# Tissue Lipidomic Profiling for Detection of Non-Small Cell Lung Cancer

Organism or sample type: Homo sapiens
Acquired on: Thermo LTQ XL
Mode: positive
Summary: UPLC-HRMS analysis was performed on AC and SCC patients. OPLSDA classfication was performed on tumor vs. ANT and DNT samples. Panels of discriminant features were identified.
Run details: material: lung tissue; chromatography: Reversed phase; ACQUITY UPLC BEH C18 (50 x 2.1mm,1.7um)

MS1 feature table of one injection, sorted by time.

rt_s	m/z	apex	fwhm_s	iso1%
51	371.3262	1.5e6	8	-
51	380.2557	1.3e6	15	-
51	336.3105	1.2e6	8	-
51	831.4849	1.1e6	7	-
51	151.0964	1.1e6	16	-
51	862.5424	1.1e6	9	-
51	149.1324	7.7e5	10	-
53	364.2609	5.4e6	10	-
53	284.2945	5.1e6	16	18
53	722.5040	4.9e6	9	50
53	313.2347	3.6e6	10	-
53	630.4779	3.4e6	9	-
53	232.1728	2.7e6	7	-
53	372.3468	2.6e6	12	-
53	566.3215	2.5e6	7	-
53	329.2086	2.4e6	9	-
53	361.2732	2.3e6	14	-
53	299.2585	2.2e6	13	-
53	674.5044	1.9e6	7	-
53	172.1153	1.9e6	10	-
53	364.2822	1.9e6	19	-
53	436.2822	1.8e6	20	-
53	288.1990	1.8e6	9	-
53	699.4073	1.6e6	7	-
53	383.0701	1.6e6	11	-
53	170.1538	1.3e6	20	-
53	357.3465	1.3e6	8	-
53	371.3628	1.1e6	18	-
55	714.4933	4.4e6	9	57
55	542.4259	4.3e6	11	-
55	308.2797	4.1e6	12	-
55	530.2878	3.8e6	9	-
55	542.3214	3.6e6	9	-
55	245.2262	3.6e6	14	-
55	586.4519	3.3e6	9	-
55	341.3050	3.2e6	11	-
55	281.2473	3.0e6	12	-
55	686.4619	2.9e6	7	45
55	156.1382	2.8e6	11	-
55	570.3553	2.7e6	12	-
55	567.3279	2.5e6	9	-
55	307.2629	2.4e6	13	-
55	334.3102	2.3e6	7	-
55	830.6180	2.3e6	11	-
55	558.2961	2.2e6	7	-
55	356.3274	2.1e6	14	-
55	252.2684	2.0e6	7	-
55	468.3684	1.8e6	7	-
55	572.3344	1.8e6	7	-
55	540.2486	1.6e6	7	-
55	390.2977	1.6e6	18	-
55	492.3679	1.5e6	9	-
55	369.3472	1.5e6	14	-
55	794.4441	1.3e6	11	-
55	764.4329	1.1e6	10	-
56	498.3996	5.1e6	11	-
56	482.3238	3.3e6	10	-
56	398.2324	3.2e6	9	-
56	450.3579	2.8e6	14	-
56	623.5718	2.8e6	7	-
56	258.2426	2.7e6	7	-
56	422.3028	1.8e6	21	-
56	566.4416	1.7e6	9	-
56	738.4184	1.7e6	10	-
56	474.3576	1.4e6	9	-
56	625.5873	1.3e6	7	-
56	383.3629	1.2e6	11	-
56	375.2750	1.1e6	7	-
58	444.4042	4.9e6	8	28
58	724.4021	4.1e6	7	-
58	732.5458	3.6e6	8	31
58	722.4228	3.6e6	14	43
58	458.3471	3.1e6	8	-
58	668.4129	3.1e6	10	40
58	684.4072	2.8e6	9	-
58	748.4381	2.7e6	9	-
58	778.4490	2.3e6	13	-
58	652.3821	2.1e6	18	46
58	776.5719	2.1e6	10	-
58	734.4221	1.7e6	16	-
58	760.4388	1.6e6	12	-
58	475.3008	1.3e6	8	-
58	599.3182	1.2e6	7	-
58	393.3188	1.1e6	20	-
60	546.3556	4.7e6	8	27
60	349.2930	2.9e6	16	-
60	252.2320	2.3e6	12	-
60	581.3084	1.7e6	7	-
60	720.4069	1.6e6	10	-
60	508.3397	1.5e6	7	-
60	934.5276	1.5e6	16	-
60	690.3966	1.5e6	20	-
60	654.3967	1.3e6	10	-
60	710.4236	1.3e6	13	-
60	950.5214	1.2e6	8	-
60	682.3915	1.1e6	7	-
60	492.3241	8.1e5	9	-
62	511.3028	5.7e6	9	28
62	548.3003	5.7e6	9	40
62	644.4939	4.8e6	10	38
